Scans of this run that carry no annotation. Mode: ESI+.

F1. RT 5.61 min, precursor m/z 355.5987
100.1109	1000
199.1808	242
227.1760	241
142.0856	212
156.1015	190
340.2603	176
114.0902	168
260.0895	165
128.1062	154
343.2817	124
241.1911	105
244.2132	76
213.1957	59
101.1144	57

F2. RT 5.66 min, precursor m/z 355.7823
100.1109	1000
114.0905	323
142.0857	251
128.1063	235
227.1766	174
156.1017	159
354.2764	157
199.1808	123
355.7874	120
260.0895	103
241.1912	89
244.2130	81
340.2619	78
101.1140	67
243.1712	61
129.1029	57
343.2812	45
213.1955	44
154.1585	43

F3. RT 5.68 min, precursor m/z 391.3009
340.2595	1000
114.0905	557
227.1755	552
142.0858	495
199.1805	398
391.3052	350
329.2664	200
341.2618	181
185.1647	179
364.9461	172
213.1668	162
365.2801	140
326.2438	125
278.2209	104
129.1016	91
378.2846	91
228.1785	86
230.1979	73
343.2824	71
312.2344	63
378.7856	62
171.1498	51
200.1842	50
275.1387	49
358.9433	48
330.2678	48
143.0885	47
188.1441	45
359.2761	44
278.7235	42

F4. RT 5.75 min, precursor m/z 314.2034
173.1284	1000
129.1017	279
128.1057	206
101.0702	181
120.0794	178
174.1324	92
201.1248	73
233.1411	48
120.0522	44

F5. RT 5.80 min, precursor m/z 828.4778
245.1860	1000
445.3028	644
201.1234	479
173.1287	313
314.2077	281
446.3058	159
246.1893	151
120.0790	97
295.1434	77
560.9332	70
384.1924	65
546.9172	63
267.1501	62
315.2110	57
202.1279	53
237.1240	49
561.4325	43

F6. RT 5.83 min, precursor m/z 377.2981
142.0858	1000
129.1015	914
340.2595	858
227.1754	823
374.2904	773
114.0904	588
188.1758	506
374.9591	323
283.7177	303
257.1972	282
368.2863	230
196.1332	224
199.1805	180
377.3007	171
341.2628	153
368.9534	133
95.0843	120
255.1703	107
294.8920	99
284.2196	98
301.2596	75
157.1372	73
171.1493	73
295.2265	73
143.0889	68
228.1792	68
109.1001	66
101.1064	62
375.2934	62
222.1599	59
130.1050	59
189.1788	48
240.1704	48
324.2903	48
97.1002	43
123.1163	42

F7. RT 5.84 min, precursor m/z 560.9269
560.9316	1000
553.9236	154
132.1013	116
554.4252	97
128.1064	84
129.1020	82
156.1016	70
287.1966	51
385.2927	46
554.9271	42
257.1977	30
324.2888	19
552.4224	18
551.9274	18
385.7934	16
552.9191	14
513.3880	10
441.8351	9
374.2913	9
555.4286	8
288.2006	8
269.1866	7
553.4210	7
386.2936	7
116.0695	7
378.2864	7
496.8836	6

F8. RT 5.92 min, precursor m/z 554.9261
554.9305	1000
129.1016	91
385.2928	50
257.1974	32
546.4220	23
312.2899	22
545.9251	22
385.7943	13
546.9216	12
513.3871	11
378.2851	10
370.2898	10
545.4159	10
544.9171	7
441.8353	7
490.8827	7
324.2896	6
386.2950	6
101.1061	6
130.1052	6
340.2828	6

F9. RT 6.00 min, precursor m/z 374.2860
374.2902	1000
129.1015	117
368.2863	95
257.1969	40
370.2891	40
294.8925	38
368.9518	36
370.9589	22
324.2896	20
295.2267	19
360.2744	17
95.0843	16
97.1000	14
109.1003	13
354.2711	12
369.2839	11
289.2173	9
130.1048	9
123.1161	9
362.9451	8
364.2855	8
364.9535	7
240.1710	7
340.2590	7

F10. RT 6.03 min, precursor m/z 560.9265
560.9310	1000
369.9527	421
374.2901	365
370.2873	205
374.9587	80
129.1015	78
385.2924	63
378.2841	59
324.2889	28
257.1974	27
378.7860	27
553.9227	25
385.7938	23
363.9470	23
434.8268	23
554.4252	22
190.0858	21
375.2928	20
552.4213	20
551.9258	20

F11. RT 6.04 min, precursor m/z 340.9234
129.1015	1000
131.0484	668
320.1475	586
325.1213	481
183.0592	453
227.1763	404
190.0874	381
114.0903	376
290.2215	357
142.0850	339
321.1506	297
260.1279	278
148.0750	257
120.0781	238
95.0841	234
109.1006	231
314.1833	222
173.0601	213
129.0683	199
115.0854	182
234.1853	175
140.0527	166
335.9189	166
116.0676	156
302.1418	154
339.1697	154
98.0595	152
145.0666	152
336.2494	152

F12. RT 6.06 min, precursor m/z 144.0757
115.0532	1000
144.0797	864
117.0567	616
142.0646	172
116.0577	138
127.0531	121
128.0497	93
103.0526	72
118.0633	59

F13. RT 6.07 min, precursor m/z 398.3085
142.0856	1000
340.2598	787
114.0903	777
227.1755	480
199.1805	325
129.1017	318
369.9530	311
343.2817	309
398.3106	241
378.2848	204
341.2625	165
374.2902	155
255.1709	136
370.2869	127
378.7860	96
257.1972	94
285.2288	81
143.0892	80
385.2937	79
344.2845	76
228.1782	76
196.1341	74
230.1971	72
326.2543	66
115.0879	57
290.2209	49
369.7741	46
363.9477	46

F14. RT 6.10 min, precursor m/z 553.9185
553.9230	1000
129.1015	67
544.9178	39
378.2844	37
545.4151	30
324.2897	29
257.1969	26
545.9159	16
378.7863	14
115.0855	13
385.2918	11
369.9530	10
434.8265	10
243.1810	9
513.3871	8
325.2917	8
369.7724	7
546.4176	7
371.2765	7
340.2595	7
499.3718	6

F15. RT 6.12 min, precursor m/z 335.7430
171.1491	1000
260.1970	899
185.1648	705
147.1121	701
129.1014	493
199.1439	433
213.1599	411
130.0854	319
130.0641	154
261.2009	113
131.0484	111
312.2278	108
242.1863	104
172.1531	93
186.1676	87
214.1630	73
114.0902	59
320.1478	56
120.0798	52
259.1421	45
335.7472	44
115.0852	43
101.1064	42

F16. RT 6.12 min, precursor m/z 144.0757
144.0794	1000
115.0532	793
117.0562	720
103.0528	297
127.0528	290
116.0500	273
118.0631	260
128.0503	207
139.0242	173
142.0643	160
98.0578	153
105.0430	147
138.9165	110
104.9567	97
108.9669	87
100.9068	70
104.0567	70
121.0450	67
131.0722	67
103.9552	60
133.9155	57
141.0564	57
97.9679	53
119.0749	53
134.9191	53
106.0656	50
129.0543	50
105.9506	47
116.1067	47
105.9014	43
113.9626	43
102.0125	37
129.9923	37

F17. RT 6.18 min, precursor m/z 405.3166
100.1108	1000
142.0858	535
114.0904	422
340.2597	294
405.3204	280
227.1751	258
354.2748	258
129.1013	214
199.1800	161
343.2811	137
128.1060	126
156.1022	117
378.9618	117
241.1903	115
101.1137	81
369.9507	76
213.1961	76
379.2968	74
341.2636	67
255.1697	59
230.1973	52
385.2933	52
355.2772	49
402.9666	48
357.2966	44
378.2865	43
95.0838	42
257.1974	42

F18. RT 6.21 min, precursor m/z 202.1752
142.1584	1000
116.9755	180
155.0607	168
143.1628	121
177.1029	92
118.0637	91
97.0981	87
143.0788	82
97.0618	79
190.0769	79
189.0706	72
127.0535	71
178.0765	64
133.0115	62
136.9980	61
146.0061	59
158.0903	59
159.0687	57
123.0400	54
123.0799	54
148.0979	54
98.0764	52
107.0809	52
173.0842	49
128.0576	45
130.0477	45
114.0425	44
121.0304	44
160.1131	44
126.0466	42
134.9802	42
103.0516	40
167.0845	40

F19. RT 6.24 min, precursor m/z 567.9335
567.9387	1000
129.1014	525
257.1973	194
385.2917	171
338.3046	52
559.4279	52
513.3865	42
385.7921	42
558.9341	41
101.1065	35
222.1603	32
441.8341	31
130.1052	31
212.1757	28
559.9291	28
376.7793	26
240.1703	26
386.2957	25
258.2017	24
503.8909	23

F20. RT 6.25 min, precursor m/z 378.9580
378.9617	1000
374.9617	209
375.2964	194
129.1014	155
372.9583	129
373.2909	111
294.8921	57
376.7796	57
369.2914	52
257.1974	48
368.9583	42
377.2810	33
295.2267	30
375.9639	28
95.0841	21
367.2823	20
364.9460	17
289.2170	17
338.3055	14
109.0999	14
354.2709	13
373.9585	12
376.2944	12
358.9434	12
368.2669	12
130.1048	12
360.2742	11
363.2838	11
97.0999	11
101.1062	10
365.2807	9
369.9575	9

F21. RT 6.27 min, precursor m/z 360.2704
233.1315	1000
156.1016	508
345.1844	464
360.2746	462
149.0736	299
129.1016	261
234.1341	147
354.2711	97
115.0851	96
261.1264	82
346.1880	81
95.0844	63
152.0699	63
257.1953	62
157.1056	49

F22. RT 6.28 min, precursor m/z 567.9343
567.9390	1000
129.1018	96
385.2921	53
257.1975	31
338.3043	21
558.9315	17
340.2582	14
559.4310	14
561.9399	13
379.2954	13
378.9623	12
116.0688	11
385.7945	11
560.9315	10
441.8354	10
559.9251	9
442.3353	8
503.8909	8
563.9425	8
562.4403	8
386.2945	8
513.3884	7
561.4311	7
563.4464	6
504.3902	5
258.1998	5

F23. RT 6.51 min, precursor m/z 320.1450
131.0485	1000
145.0646	245
107.0480	140
173.0597	90
132.0519	85
148.0753	75
129.1017	66
149.0592	62

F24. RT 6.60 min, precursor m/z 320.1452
131.0482	1000
129.1018	396
129.0692	285
145.0641	222
173.0600	141
107.0484	117
132.0527	88
133.0648	68
114.0904	64
95.0841	62
157.0646	60
148.0763	60
115.0855	50
257.1963	49
149.0594	46

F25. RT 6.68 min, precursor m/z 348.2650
129.1015	1000
95.0844	160
115.0855	120
105.0688	99
257.1968	98
112.0742	92
114.0904	84
243.1829	74
97.0739	66
205.1352	65
222.1621	62
98.0587	58
130.1043	55
195.1443	53
120.0806	53
127.0865	53
238.1529	50
109.1007	49
139.0890	49
111.0893	48
99.0902	47
107.0851	46
101.1049	44
141.0719	44
209.1327	42
102.0536	41
142.0838	40
212.1757	40

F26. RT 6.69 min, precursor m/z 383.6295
129.1013	1000
377.9626	539
378.2926	300
376.7804	246
257.1967	242
294.8915	214
95.0841	183
364.9474	173
295.2263	145
358.9419	129
377.2822	129
369.9506	127
324.2899	116
109.0998	103
120.0435	102
304.2233	101
97.0992	99
365.2820	96
370.2865	94
130.0490	93
371.9550	93

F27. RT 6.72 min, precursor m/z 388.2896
388.2939	1000
129.1013	386
384.2998	287
382.2888	167
378.2877	151
384.9636	118
257.1964	95
115.0854	84
386.2907	84
370.2874	84
385.2940	80
95.0848	66
374.2871	64
308.9731	61
365.2773	61
378.9579	59
130.0487	55
214.9882	53
123.1156	51

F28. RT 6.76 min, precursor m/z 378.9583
378.9615	1000
129.1016	174
372.9575	108
373.2911	95
115.0854	70
369.7714	69
257.1971	51
95.0838	44
290.2210	41
364.9458	37
374.9583	37
369.2803	26
354.2707	25
375.2934	24
365.2795	23
360.2732	22
373.9545	21
370.2756	19
358.9412	17
374.2864	16
109.1010	16
352.3203	16
359.2729	15

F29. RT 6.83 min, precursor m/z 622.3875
622.3915	1000
213.1237	421
116.0699	310
388.2541	281
120.0801	253
233.1645	244
492.3149	218
492.8175	139
275.1714	132
548.8583	113
129.1025	109
261.1589	102
147.1114	100
242.1496	91
487.3250	85
560.9312	80
389.2604	76
258.1453	65
567.9322	65
618.4414	63
95.0591	61
312.2296	59
559.9197	56
257.1602	55
213.1597	54
600.4084	53
214.1240	50
340.2586	49
554.9303	47
568.9502	45
574.9439	44
121.0830	41
384.2296	41
602.4534	41
561.4375	41
601.4111	38

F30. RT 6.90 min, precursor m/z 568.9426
568.9451	1000
129.1018	183
116.0696	136
565.9210	98
257.1971	64
385.2940	60
565.4170	46
566.9192	40
555.4335	32
340.2584	31
553.9249	31
566.3530	29
559.9415	29
560.9341	29
567.4171	27
386.2964	27
565.6776	26
567.3315	25
338.3031	24
148.0580	24
566.4140	23
232.1309	23
197.1279	23
235.1136	22
324.2892	22
227.1761	22
558.9213	22
567.0373	22
566.9924	22
300.1546	21
564.9179	20
554.9320	19
531.3241	19
564.6815	19
559.4292	18
378.2873	18

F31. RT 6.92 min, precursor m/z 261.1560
191.0861	1000
120.0806	586
134.9536	447
192.0941	400
220.0881	312
118.9245	293
203.0853	270
115.0520	209
129.1027	200
113.1087	195
202.0784	195
147.0517	172
259.1454	172
197.1186	167
97.9923	163
150.9544	153
102.9283	149
96.0451	140
111.1147	140
160.0786	140
124.0771	135
131.0614	135
139.0479	130
193.0907	130
223.1412	130
96.0754	126
110.0569	126
173.1320	126
152.9651	121
206.0659	121
257.2076	121
142.9774	116
159.0924	116
228.0854	116
240.1669	116
244.1210	116

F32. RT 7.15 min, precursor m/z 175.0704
128.0613	1000
129.0694	548
101.0013	409
115.0531	409
155.0596	184
127.0543	182
104.0479	173
144.0432	170
130.0634	166
118.0635	134
100.0731	123
132.0422	120
116.0616	116
146.0581	111
149.0870	102
105.0681	95
124.0320	93
106.0724	86
133.0643	77
97.9926	73
104.0134	70
95.0470	68
117.0697	66
119.0855	66
145.0477	66
133.0507	64
133.0823	64
116.0491	61
159.0800	59
95.0576	57
121.0902	57
136.0678	57
120.0852	55
120.9609	52
120.9334	45
129.0492	45

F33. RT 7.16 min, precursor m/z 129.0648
102.0455	1000
127.0548	613
106.0625	435
115.0533	355
103.0533	290
105.0439	290
129.0669	258
105.0739	226

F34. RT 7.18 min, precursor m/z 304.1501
129.0692	1000
133.0641	249
115.0534	145
130.0724	108
157.0648	105
128.0616	93
132.0802	61
129.1015	53
192.1019	52
175.0751	43

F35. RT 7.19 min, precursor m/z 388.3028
388.3058	1000
385.2924	234
129.1017	127
385.7941	120
382.3022	105
382.9680	48
376.7805	43
257.1964	40
294.8929	33
386.2946	31
374.1178	23
377.2829	22
344.1466	21
379.3204	20
95.0838	20
374.2877	19
308.9755	18
384.3009	18
214.9892	17
354.2708	17
369.9550	16
383.3005	15
289.2193	15
376.9612	13
378.8226	13
385.9509	13
374.9617	12
340.2599	11
378.2949	11

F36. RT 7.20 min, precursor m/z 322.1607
129.0691	1000
133.0641	252
157.0646	146
115.0534	119
130.0727	96
128.0613	80
132.0802	52
175.0755	48

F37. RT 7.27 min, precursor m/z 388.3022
388.3057	1000
385.2918	237
129.1014	137
385.7925	96
382.3011	96
384.3044	66
376.7807	43
382.9679	42
294.8911	42
386.2947	41
308.9742	40
283.7185	40
384.9742	38
227.1761	33
257.1973	32
340.2594	28
378.8203	28
377.2777	26
214.9874	24
295.2245	23
378.2960	22
385.9485	20
379.3147	19
95.0845	19
230.9592	19
374.2910	19
383.2964	17
370.3055	17
374.1172	17
217.1549	16
304.2231	16
109.0993	15

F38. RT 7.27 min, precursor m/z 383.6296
378.2868	1000
129.1010	685
377.9643	344
378.7872	327
257.1973	248
95.0843	222
376.7788	198
109.1001	187
303.0998	184
290.2200	168
369.7734	163
115.0866	148
294.8920	139
381.9523	130
370.2780	117
378.8198	108
366.3371	92
130.1055	91
374.2911	89
360.2745	85
295.2266	83
375.9478	83
358.9431	78
379.3077	78

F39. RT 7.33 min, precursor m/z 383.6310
378.2859	1000
129.1017	619
378.7870	375
377.9625	302
369.7708	238
115.0857	211
257.1964	191
95.0836	153
303.0985	141
370.2725	134
308.9746	133
290.2195	111
381.9545	111
294.8931	109
130.0495	104
360.2741	95
132.1004	94
366.3373	93
214.9880	90

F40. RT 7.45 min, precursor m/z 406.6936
406.6973	1000
350.1550	301
405.1782	169
130.0644	124
397.6922	107
350.6561	92
327.1516	78
384.6852	72
284.1162	67
258.1081	51
341.1509	49
328.1470	45
385.1838	42
327.6546	38
188.0677	31
398.1945	30
375.6779	29
271.1087	27
293.1211	27
154.0851	26
129.1027	25
351.1576	23
400.8335	21
392.3229	21
319.1398	19
376.1780	19
385.6873	18
116.0687	17
336.1554	17
205.0971	16
349.6607	16
102.0524	15
352.6553	15
329.1452	15
389.1898	13
305.1426	13

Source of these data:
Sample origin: Photorhabdus or Xenorhabdus
MS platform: impact
Preparation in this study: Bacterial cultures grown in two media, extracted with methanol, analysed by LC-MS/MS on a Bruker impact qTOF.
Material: bacterial culture extract
Extract: methanol
Method: Bruker impact qTOF LC-MS/MS
Study: PhotoXeno Thai screen
